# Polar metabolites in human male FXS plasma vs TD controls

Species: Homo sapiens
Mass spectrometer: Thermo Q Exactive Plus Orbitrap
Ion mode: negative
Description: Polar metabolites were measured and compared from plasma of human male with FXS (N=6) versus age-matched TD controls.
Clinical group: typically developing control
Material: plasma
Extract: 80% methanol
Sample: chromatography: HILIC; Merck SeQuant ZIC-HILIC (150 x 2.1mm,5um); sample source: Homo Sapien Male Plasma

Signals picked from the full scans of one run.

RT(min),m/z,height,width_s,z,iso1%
11.18,204.088,1.1e5,7,-,-
11.18,176.046,9.8e4,19,-,-
11.18,140.046,9.5e4,6,-,-
11.18,176.057,9.3e4,17,-,-
11.18,223.073,8.9e4,7,-,-
11.18,162.030,8.3e4,6,-,-
11.18,188.093,8.3e4,6,-,-
11.18,177.041,8.2e4,17,-,-
11.18,170.046,8.2e4,10,-,-
11.18,213.078,7.8e4,6,-,-
11.20,118.040,7.5e5,16,-,-
11.20,130.040,5.5e5,17,-,-
11.20,173.046,2.8e5,16,-,-
11.20,108.038,1.8e5,9,-,-
11.20,214.073,1.8e5,16,-,-
11.20,213.089,1.7e5,9,-,-
11.20,183.067,1.5e5,14,-,-
11.20,89.013,1.4e5,6,-,-
11.20,119.060,1.3e5,9,-,-
11.20,212.094,1.2e5,9,-,-
11.20,199.062,1.2e5,6,-,-
11.20,199.073,1.1e5,6,-,-
11.20,164.082,1.0e5,14,-,-
11.20,156.056,1.0e5,17,-,-
11.20,115.029,9.9e4,6,-,-
11.20,158.035,9.6e4,14,-,-
11.20,203.057,9.6e4,16,-,-
11.20,172.964,9.4e4,13,-,-
11.20,172.051,9.4e4,6,-,-
11.20,142.040,9.3e4,6,-,-
11.20,162.078,9.3e4,7,-,-
11.20,169.051,9.2e4,7,-,-
11.20,155.035,8.9e4,6,-,-
11.20,205.072,8.6e4,19,-,-
11.20,165.077,7.7e4,17,-,-
11.20,217.073,7.4e4,20,-,-
11.20,117.045,7.3e4,7,-,-
11.20,197.083,7.2e4,6,-,-
11.20,227.105,7.1e4,10,-,-
11.20,149.035,7.0e4,17,-,-
11.20,264.057,7.0e4,12,-,-
11.23,174.066,1.4e5,9,-,-
11.23,172.964,1.0e5,26,-,-
11.23,135.067,8.8e4,6,-,-
11.25,172.949,1.1e5,16,-,-
11.30,78.966,3.4e5,42,-,-
11.30,154.061,1.2e5,136,-,-
11.30,78.973,7.2e4,45,-,-
11.32,133.051,3.9e5,6,-,-
11.32,77.968,3.7e5,19,-,-
11.32,172.950,1.1e5,9,-,-
11.32,179.034,1.1e5,22,-,-
11.32,158.071,1.0e5,14,-,-
11.32,154.964,9.3e4,16,-,-
11.32,95.012,7.8e4,32,-,-
11.32,142.040,7.3e4,6,-,-
11.37,74.992,2.1e5,14,-,-
11.37,135.030,1.6e5,9,-,-
11.37,135.067,1.1e5,6,-,-
11.37,140.046,8.7e4,6,-,-
11.37,94.037,8.2e4,22,-,-
11.37,137.046,7.3e4,9,-,-
11.37,151.061,7.2e4,6,-,-
11.37,118.008,7.1e4,19,-,-
11.39,172.950,1.1e5,10,-,-
11.39,190.127,8.8e4,14,-,-
11.42,94.976,1.7e5,12,-,-
11.44,94.992,3.2e5,17,-,-
11.44,285.155,7.4e4,17,-,-
11.44,170.046,7.1e4,16,-,-
11.47,135.030,1.2e5,7,-,-
11.47,94.950,7.0e4,45,-,-
11.47,305.048,3.2e5,19,-,-
11.49,363.090,1.4e5,13,1,13
11.54,172.949,1.2e5,22,-,-
11.56,133.051,4.8e5,6,-,-
11.56,355.040,3.1e5,25,2,35
11.56,74.992,1.8e5,10,-,-
11.56,135.030,1.4e5,13,-,-
11.56,76.003,8.8e4,12,-,-
11.56,140.045,8.7e4,17,-,-
11.56,132.019,8.4e4,17,-,-
11.56,204.088,8.2e4,10,-,-
11.56,142.040,7.7e4,10,-,-
11.56,153.030,7.2e4,20,-,-
11.59,94.003,1.3e5,17,-,-
11.59,172.951,9.1e4,14,-,-
11.59,110.043,9.0e4,19,-,-
11.64,133.050,3.8e5,4,-,-
11.64,246.992,1.7e5,15,-,-
11.68,133.051,3.9e5,9,-,-
11.68,172.964,1.1e5,17,-,-
11.68,175.954,8.9e4,126,-,-
11.68,177.041,7.8e4,26,-,-
11.80,124.006,9.1e4,65,-,-
11.83,240.871,5.2e5,16,-,-
11.83,238.870,3.5e5,16,-,-
11.83,234.872,3.0e5,14,-,-
11.83,236.870,2.1e5,14,-,-
11.83,239.871,1.8e5,17,-,-
11.83,318.848,1.5e5,15,-,-
11.83,316.848,1.2e5,15,-,-
11.83,312.850,8.7e4,14,-,-
11.83,315.849,9.9e4,14,-,-
11.85,133.051,3.3e5,7,-,-
11.85,242.873,1.9e5,14,-,-
11.85,317.849,7.9e4,16,-,-
11.86,237.871,3.1e5,16,-,-
11.88,386.034,1.2e5,12,1,11
11.90,159.113,3.8e5,20,-,-
11.90,74.992,1.9e5,16,-,-
11.90,172.964,1.1e5,23,-,-
11.97,133.051,5.4e5,7,-,-
11.97,94.003,2.2e5,6,-,-
11.97,135.030,2.0e5,14,-,-
11.97,134.071,1.4e5,56,-,-
11.97,146.054,1.2e5,17,-,-
11.97,135.067,1.2e5,28,-,-
11.97,132.019,1.2e5,16,-,-
11.97,162.078,1.1e5,55,-,-
11.97,137.046,9.6e4,12,-,-
11.97,177.041,9.1e4,32,-,-
11.97,98.035,8.9e4,25,-,-
11.97,115.014,7.1e4,6,-,-
12.00,158.035,1.2e5,16,-,-
12.00,155.035,9.5e4,14,-,-
12.00,362.023,8.7e4,13,-,-
12.00,218.068,8.2e4,14,-,-
12.00,97.003,7.0e4,6,-,-
12.02,172.949,1.2e5,10,-,-
12.02,118.050,7.3e4,26,-,-
12.05,172.965,1.1e5,12,-,-
12.05,134.017,7.9e4,20,-,-
12.07,133.051,5.8e5,6,-,-
12.07,135.030,1.8e5,10,-,-
12.07,135.019,1.1e5,26,-,-
12.07,191.093,1.1e5,16,-,-
12.07,165.077,1.1e5,23,-,-
12.07,158.071,9.1e4,20,-,-
12.07,94.987,8.7e4,13,-,-
12.07,123.030,8.7e4,9,-,-
12.07,104.024,8.0e4,9,-,-
12.07,217.073,7.5e4,9,-,-
12.07,167.057,7.0e4,52,-,-
12.14,94.992,3.6e5,17,-,-
12.17,133.051,4.8e5,7,-,-
12.17,170.046,8.8e4,30,-,-
12.17,95.012,8.4e4,25,-,-
12.19,370.869,3.7e5,132,-,-
12.19,312.899,1.6e5,132,-,-
12.21,364.890,9.6e4,52,-,-
12.24,172.949,1.1e5,13,-,-
12.29,124.006,7.8e4,45,-,-
12.29,94.040,7.7e4,19,-,-
12.31,133.051,6.9e5,6,-,-
12.31,94.991,3.8e5,4,-,-
12.31,119.024,3.2e5,25,-,-
12.31,173.046,3.1e5,26,-,-
12.31,144.056,3.0e5,26,-,-
12.31,116.024,2.1e5,46,-,-
12.31,120.019,1.8e5,26,-,-
12.31,228.089,1.8e5,6,-,-
12.31,174.066,1.7e5,26,-,-
12.31,196.062,1.6e5,26,-,-
12.31,138.030,1.4e5,29,-,-
12.31,176.046,1.4e5,9,-,-
12.31,89.013,1.3e5,29,-,-
12.31,203.093,1.3e5,9,-,-
12.31,176.057,1.3e5,13,-,-
12.31,76.003,1.2e5,9,-,-
12.31,204.088,1.2e5,33,-,-
12.31,212.094,1.2e5,55,-,-
12.31,169.051,1.2e5,26,-,-
12.31,211.073,1.2e5,26,-,-
12.31,155.036,1.1e5,7,-,-
12.31,142.040,1.1e5,13,-,-
12.31,185.046,1.0e5,6,-,-
12.31,137.046,1.0e5,13,-,-
12.31,213.078,9.3e4,27,-,-
12.31,158.071,9.2e4,30,-,-
12.31,217.073,9.0e4,25,-,-
12.31,199.073,8.7e4,16,-,-
12.31,188.093,8.4e4,9,-,-
12.31,190.062,8.1e4,7,-,-
12.31,104.024,8.1e4,7,-,-
12.31,231.992,7.7e4,13,-,-
12.31,182.046,7.4e4,9,-,-
12.31,174.041,7.3e4,6,-,-
12.31,212.057,7.3e4,6,-,-
12.31,100.003,7.0e4,10,-,-
12.34,94.976,1.5e5,7,-,-
12.34,95.009,7.4e4,231,-,-
12.41,133.051,3.7e5,6,-,-
12.43,94.950,7.3e4,42,-,-
12.46,172.950,1.2e5,10,-,-
12.48,165.018,9.9e4,58,-,-
12.50,151.117,1.1e5,20,-,-
12.50,209.009,8.4e4,13,-,-
12.53,320.062,1.4e5,14,1,10
12.53,397.041,8.3e4,17,-,-
12.53,302.052,7.5e4,12,1,10
12.55,319.064,6.6e5,17,-,-
12.55,313.186,1.4e5,19,-,-
12.58,94.991,4.4e5,4,-,-
12.58,142.040,1.1e5,20,-,-
12.58,137.046,8.6e4,20,-,-
12.58,98.035,8.1e4,10,-,-
12.58,100.003,7.4e4,30,-,-
12.62,133.051,3.6e5,6,-,-
12.67,381.014,7.5e4,17,1,14
12.70,133.051,3.1e5,7,-,-
12.72,74.992,2.0e5,104,-,-
12.77,94.976,1.8e5,6,-,-
12.77,172.950,1.3e5,25,-,-
12.87,94.991,4.4e5,7,-,-
12.87,118.050,8.6e4,49,-,-
12.89,156.951,1.0e5,129,-,-
12.89,272.884,9.7e4,49,-,-
12.91,133.051,3.5e5,12,-,-
12.94,95.012,8.8e4,36,-,-
12.96,262.987,5.3e5,19,1,9
12.96,94.976,1.7e5,17,-,-
12.99,203.057,1.1e5,25,-,-
12.99,158.035,1.1e5,29,-,-
12.99,229.084,1.0e5,9,-,-
12.99,158.071,9.2e4,13,-,-
12.99,155.036,9.0e4,12,-,-
12.99,169.051,8.5e4,19,-,-
12.99,217.073,8.0e4,23,-,-
12.99,193.090,7.8e4,127,-,-
12.99,162.030,7.7e4,35,-,-
12.99,190.062,7.6e4,12,-,-
12.99,122.043,7.1e4,95,-,-
13.01,133.051,5.3e5,7,-,-
13.01,203.093,9.4e4,23,-,-
13.01,156.077,8.2e4,19,-,-
13.01,178.072,8.2e4,113,-,-
13.01,172.051,7.0e4,17,-,-
13.03,131.081,7.5e5,23,-,-
13.03,179.124,1.5e5,20,-,-
13.04,369.198,7.8e4,16,1,13
13.06,377.086,7.5e4,6,-,-
13.08,195.085,1.5e5,22,-,-
13.13,133.051,3.3e5,6,-,-
13.15,172.950,1.2e5,19,-,-
13.20,104.024,9.4e4,12,-,-
13.20,137.046,8.9e4,20,-,-
13.20,97.003,7.1e4,12,-,-
13.25,172.965,7.8e4,9,-,-
13.28,237.091,2.4e5,3,1,9
13.28,377.086,1.7e5,6,-,-
13.28,579.209,7.1e4,6,-,-
13.30,133.051,4.3e5,6,-,-
13.30,158.071,8.6e4,7,-,-
13.30,169.051,7.5e4,13,-,-
13.40,76.003,1.2e5,10,-,-
13.40,165.077,1.0e5,13,-,-
13.40,100.003,9.7e4,23,-,-
13.40,98.035,8.7e4,17,-,-
13.40,97.003,8.5e4,16,-,-
13.40,165.040,8.3e4,29,-,-
13.42,185.046,8.6e4,12,-,-
13.42,95.012,7.6e4,26,-,-
13.44,133.051,6.0e5,13,-,-
13.44,144.056,2.8e5,13,-,-
13.44,94.003,1.8e5,10,-,-
13.44,158.035,1.3e5,12,-,-
13.44,132.019,1.2e5,14,-,-
13.44,177.041,1.1e5,13,-,-
13.44,135.067,1.0e5,17,-,-
13.44,169.051,9.8e4,12,-,-
13.44,170.046,9.7e4,13,-,-
13.44,137.046,9.7e4,13,-,-
13.44,151.061,9.3e4,16,-,-
13.44,232.084,9.2e4,13,-,-
13.44,117.045,8.2e4,16,-,-
13.44,79.029,8.0e4,12,-,-
13.44,212.057,7.1e4,10,-,-
13.44,219.088,7.0e4,12,-,-
13.47,204.088,1.1e5,17,-,-
13.47,158.071,1.0e5,13,-,-
13.47,199.073,9.2e4,13,-,-
13.47,155.035,8.7e4,14,-,-
13.47,94.040,8.5e4,12,-,-
13.47,190.062,8.5e4,12,-,-
13.47,217.073,7.8e4,10,-,-
13.47,155.045,7.8e4,54,-,-
13.47,176.082,7.2e4,43,-,-
13.47,103.002,7.2e4,67,-,-
13.47,96.044,7.1e4,107,-,-
13.52,114.932,5.7e5,13,-,-
13.52,228.089,1.6e5,12,-,-
13.52,89.013,1.3e5,14,-,-
13.52,187.119,1.2e5,20,-,-
13.52,142.040,1.1e5,14,-,-
13.52,172.051,1.0e5,12,-,-
13.52,213.078,8.6e4,30,-,-
13.54,79.956,1.1e5,13,-,-
13.54,113.935,9.5e4,12,-,-
13.64,172.949,9.6e4,13,-,-
13.69,133.051,4.2e5,10,-,-
13.71,232.976,1.2e5,19,-,-
13.76,172.964,8.8e4,20,-,-
13.78,133.051,5.4e5,9,-,-
13.81,172.950,1.0e5,17,-,-
13.81,137.046,7.8e4,9,-,-
13.85,172.964,9.4e4,14,-,-
13.88,94.976,1.6e5,12,-,-
13.90,133.050,2.7e5,9,-,-
13.93,172.949,1.1e5,16,-,-
13.93,175.024,8.3e4,14,-,-
13.95,95.012,7.5e4,10,-,-
13.95,162.959,7.1e4,116,-,-
13.97,89.036,2.8e5,6,-,-
13.97,94.976,1.7e5,12,-,-
14.00,133.051,3.1e5,7,-,-
14.02,172.965,9.4e4,7,-,-
14.07,94.976,1.6e5,13,-,-
14.07,172.051,7.5e4,17,-,-
14.10,133.051,3.9e5,7,1,8
14.10,169.051,9.0e4,26,-,-
14.17,137.046,9.9e4,14,-,-
14.22,94.976,1.6e5,10,-,-
14.22,172.950,1.1e5,12,-,-
14.24,133.051,4.3e5,7,-,-
14.24,94.003,2.6e5,14,-,-
14.24,132.019,1.6e5,14,-,-
14.24,98.035,1.1e5,13,-,-
14.24,190.062,8.9e4,12,-,-
14.24,109.003,8.6e4,9,-,-
14.24,203.057,8.3e4,17,-,-
14.24,180.077,8.3e4,26,-,-
14.24,84.019,7.8e4,16,-,-
14.24,97.003,7.7e4,14,-,-
14.24,95.012,7.4e4,6,-,-
14.24,155.035,7.2e4,16,-,-
14.24,176.082,7.1e4,33,-,-
14.24,215.093,7.1e4,17,-,-
14.24,189.041,7.1e4,17,-,-
14.24,165.040,7.0e4,13,-,-
14.26,232.976,2.6e5,19,1,11
14.29,172.950,1.1e5,14,-,-
14.36,199.073,7.7e4,38,-,-
14.39,133.051,3.5e5,9,-,-
14.39,172.950,1.1e5,14,-,-
14.48,133.051,4.6e5,6,-,-
14.48,177.041,7.6e4,26,-,-
14.48,340.035,7.5e4,28,2,47
14.53,175.954,7.0e4,119,-,-
14.55,133.051,4.5e5,6,-,-
14.58,94.992,7.4e5,26,-,-
14.60,144.995,1.7e5,13,-,-
14.63,101.005,1.8e5,12,-,-
14.65,94.977,1.4e5,12,-,-
14.68,172.950,9.7e4,13,-,-
14.68,172.965,9.5e4,16,-,-
14.75,172.950,1.1e5,13,-,-
14.77,76.003,7.8e4,10,-,-
14.80,133.051,3.6e5,7,-,-
14.84,94.976,1.4e5,12,-,-
14.87,220.101,7.6e4,38,-,-
14.87,176.082,7.1e4,16,-,-
14.92,169.051,9.2e4,25,-,-
14.94,94.992,8.6e5,13,-,-
14.94,94.976,1.5e5,13,-,-
14.94,209.934,8.4e4,142,-,-
14.96,133.051,4.2e5,9,-,-
14.96,185.046,8.3e4,28,-,-
15.01,165.066,7.4e4,138,-,-
15.09,341.109,8.1e5,3,1,12
15.09,79.029,9.3e4,6,-,-
15.09,217.073,8.7e4,28,-,-
15.09,115.029,7.2e4,7,-,-
15.09,104.024,7.0e4,12,-,-
15.11,158.035,1.2e5,26,-,-
15.13,146.045,9.8e4,292,-,-
15.13,155.036,7.0e4,26,-,-
15.18,133.050,4.5e5,4,-,-
15.21,94.976,1.6e5,17,-,-
15.21,172.949,1.1e5,23,-,-
15.23,95.012,9.0e4,42,-,-
15.25,84.019,7.2e4,9,-,-
15.28,232.976,7.8e4,16,-,-
15.28,76.003,7.4e4,9,-,-
15.40,174.041,7.2e4,16,-,-
15.40,115.029,7.2e4,12,-,-
15.45,155.036,8.1e4,25,-,-
15.45,212.057,7.2e4,26,-,-
15.47,98.035,1.3e5,12,-,-
15.47,76.003,1.0e5,14,-,-
15.47,84.019,1.0e5,14,-,-
15.47,191.093,9.7e4,36,-,-
15.47,79.029,9.1e4,32,-,-
15.47,123.030,8.2e4,26,-,-
15.47,217.073,8.2e4,14,-,-
15.47,126.019,8.0e4,20,-,-
15.47,104.024,7.9e4,26,-,-
15.47,115.014,7.5e4,9,-,-
15.47,94.040,7.4e4,19,-,-
15.47,141.066,7.3e4,61,-,-
